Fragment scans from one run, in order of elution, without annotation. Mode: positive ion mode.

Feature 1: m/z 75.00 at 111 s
53.0026	37
55.0551	71
56.0508	53
57.0579	36
58.0661	71
59.0606	626
60.0449	999
61.0417	318
69.0479	33
70.0665	41
72.0814	32

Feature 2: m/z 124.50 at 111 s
55.0553	226
56.0502	133
57.0582	69
58.0660	999
59.0726	251
60.0454	292
61.0405	96
70.0661	375
71.0601	91
72.0818	360
80.9484	136
84.0816	682
85.0834	67
102.0553	99
104.1091	79
114.0672	142
118.0876	765
119.0886	85

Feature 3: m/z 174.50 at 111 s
58.0656	147
59.0649	209
60.0811	183
70.0661	672
80.9489	434
82.9454	152
84.0813	311
85.0295	366
90.9777	179
103.0409	216
116.0713	145
118.0876	650
130.0867	247
145.0513	170
157.0988	351
160.0970	191
162.1142	999
166.0864	255

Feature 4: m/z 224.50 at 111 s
80.9486	160
82.9455	60
84.0815	31
90.9777	86
96.9222	32
135.0034	40
144.1023	999
145.1054	125
149.0243	36
157.0961	34
158.9636	37
162.0504	41
191.0405	34
203.0527	549
204.0559	116
205.0599	36
205.1589	57

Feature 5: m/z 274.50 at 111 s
80.9465	695
82.9435	251
90.9750	134
96.9202	104
104.9904	153
135.0015	328
138.9056	78
144.1010	89
149.0222	857
150.0263	130
158.9620	105
162.0487	239
165.0103	126
203.0511	999
204.0533	115
216.9219	122
225.0339	157
258.1080	70

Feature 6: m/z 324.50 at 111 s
80.9486	332
82.9460	121
90.9774	64
134.0197	59
135.0027	271
138.9068	96
140.9036	71
158.9624	61
162.0492	200
172.9788	68
191.0406	99
196.8654	66
198.8626	57
203.0532	999
204.0553	101
206.8940	64
216.9227	174
218.9184	58

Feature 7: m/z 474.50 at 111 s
80.9464	583
135.0017	490
162.0503	501
191.0402	318
196.8647	467
198.8604	508
203.0526	529
216.9231	999
218.9222	304
226.9501	495
254.8223	438
256.8210	706
258.8163	363
312.7823	401
314.7804	638
316.7771	459
341.0186	283
445.1228	455

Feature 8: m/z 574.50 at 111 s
80.9486	297
96.9223	262
135.0039	601
162.0514	488
191.0421	294
196.8663	519
198.8634	447
203.0530	462
206.8959	266
216.9243	577
226.9528	247
254.8250	751
256.8226	999
258.8188	567
270.9835	260
370.7461	242
372.7409	444
374.7408	458

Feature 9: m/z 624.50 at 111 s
135.0038	528
191.0408	409
196.8659	404
198.8636	402
203.0544	962
216.9251	633
254.8258	707
256.8208	999
258.8192	582
355.0727	648
372.7436	356
428.7002	344
430.7064	444
432.6957	705
490.6623	342
610.1849	791
611.1884	411
612.1893	284

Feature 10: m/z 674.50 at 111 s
135.0021	429
191.0408	347
203.0513	945
216.9207	657
232.8966	276
254.8227	742
256.8190	999
258.8181	545
280.0900	363
341.0219	324
372.7399	558
374.7347	340
383.1171	271
430.6938	331
432.6916	350
488.6627	410
490.6512	545
546.6324	284

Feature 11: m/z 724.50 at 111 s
191.0410	156
203.0523	999
216.9190	192
219.0290	160
256.8216	196
270.9774	154
280.0905	153
372.7403	222
374.7381	236
383.1156	226
428.7013	191
430.6937	250
432.7000	152
546.6207	141
548.6125	238
552.6078	135
566.6906	147
707.6528	130

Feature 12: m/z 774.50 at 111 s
203.0529	999
256.8190	481
430.6941	734
432.6936	628
488.6570	582
490.6514	686
546.6160	558
548.6143	662
550.6074	777
604.5753	718
606.5722	885
608.5675	852
662.5266	550
664.5314	696
666.5270	781
682.5013	470
722.4902	456
724.4737	570

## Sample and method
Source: Homo sapiens
Instrument: TripleTOF 5600+
Study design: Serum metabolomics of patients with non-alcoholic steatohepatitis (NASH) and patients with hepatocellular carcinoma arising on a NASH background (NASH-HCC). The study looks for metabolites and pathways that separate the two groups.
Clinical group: NASH without carcinoma
Material: serum
Method: SWATH positive mode
Data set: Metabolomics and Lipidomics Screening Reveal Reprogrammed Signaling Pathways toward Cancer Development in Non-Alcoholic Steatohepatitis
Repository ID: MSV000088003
